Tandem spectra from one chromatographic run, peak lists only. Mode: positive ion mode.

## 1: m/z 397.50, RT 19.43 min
340.2592(16)
322.2486(20)
149.0234(20)
133.0859(22)
128.9534(14)
114.0913(60)
96.0851(30)
89.0657(27)
79.0590(22)
71.0856(16)
69.0699(34)
59.0606(100)
57.0701(23)
55.0545(17)

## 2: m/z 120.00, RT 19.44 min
118.0862(30)
100.0790(85)
98.9875(31)
91.0594(20)
79.0590(20)
78.9991(20)
69.0700(22)
65.0387(27)
62.9292(24)
59.0732(37)
59.0494(100)
58.0654(53)
58.0290(41)
55.0545(32)

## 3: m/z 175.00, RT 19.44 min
163.0389(45)
149.0233(67)
140.9908(47)
138.9926(100)
135.0440(29)
121.0284(36)
95.0534(21)
91.0594(22)
83.0930(22)
79.0590(20)
65.0387(46)
63.0231(25)
62.9292(38)
55.0545(21)

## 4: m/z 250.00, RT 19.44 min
227.1752(51)
149.0233(100)
128.9534(32)
114.0913(30)
96.0851(27)
95.0898(31)
91.0594(42)
88.0817(27)
81.0772(32)
79.0590(27)
65.0387(45)
59.0606(60)
57.0701(48)
55.0545(33)

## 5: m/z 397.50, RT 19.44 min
340.2592(16)
322.2486(24)
283.1749(13)
149.0233(24)
133.0859(24)
114.0913(55)
96.0851(29)
89.0657(26)
79.0590(20)
71.0855(16)
69.0699(29)
59.0606(100)
57.0701(20)
55.0545(15)

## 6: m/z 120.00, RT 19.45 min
118.0862(27)
100.0791(81)
98.9875(29)
91.0594(21)
79.0590(21)
69.0700(20)
67.0543(22)
65.0387(31)
62.9292(23)
59.0732(35)
59.0494(100)
58.0654(52)
58.0290(36)
55.0545(32)

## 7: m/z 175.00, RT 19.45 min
163.0389(52)
149.0233(79)
140.9909(44)
138.9927(100)
135.0440(33)
121.0396(24)
121.0284(40)
95.0534(24)
83.0930(23)
65.0387(53)
64.9274(30)
63.0231(32)
62.9292(72)
55.0545(24)

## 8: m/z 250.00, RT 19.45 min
227.1753(56)
149.0233(100)
128.9534(34)
114.0913(33)
96.0851(30)
95.0898(33)
91.0594(45)
88.0817(31)
81.0772(31)
79.0590(33)
65.0387(51)
59.0606(59)
57.0701(60)
55.0545(34)

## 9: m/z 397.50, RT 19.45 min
340.2592(17)
322.2486(22)
149.0233(33)
133.0859(22)
128.9534(13)
114.0913(58)
96.0851(31)
89.0658(24)
79.0590(20)
71.0856(18)
69.0699(30)
59.0606(100)
57.0701(21)
55.0545(16)

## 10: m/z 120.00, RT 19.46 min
118.0862(26)
100.0791(78)
98.9875(28)
91.0594(18)
79.0590(20)
78.9991(19)
69.0699(21)
67.0543(19)
65.0387(32)
59.0732(31)
59.0494(100)
58.0654(46)
58.0290(40)
55.0545(33)

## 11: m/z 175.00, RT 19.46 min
163.0389(66)
149.0233(100)
140.9909(28)
138.9927(63)
135.0440(41)
121.0395(34)
121.0284(57)
95.0534(29)
91.0594(24)
83.0930(24)
65.0387(74)
64.9274(31)
63.0231(43)
62.9292(62)

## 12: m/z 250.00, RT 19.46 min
227.1753(45)
149.0233(100)
128.9534(28)
114.0914(26)
96.0851(25)
95.0898(25)
91.0594(38)
81.0772(27)
79.0590(26)
69.0700(25)
65.0387(41)
59.0606(63)
57.0701(46)
55.0545(29)

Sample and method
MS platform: Q Exactive HF-X
Study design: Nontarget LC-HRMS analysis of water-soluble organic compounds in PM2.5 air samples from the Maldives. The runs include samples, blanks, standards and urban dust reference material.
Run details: run type: blank
Data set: MCOH LC-Orbitrap HRMS ESI+ WSOC Dataset
Repository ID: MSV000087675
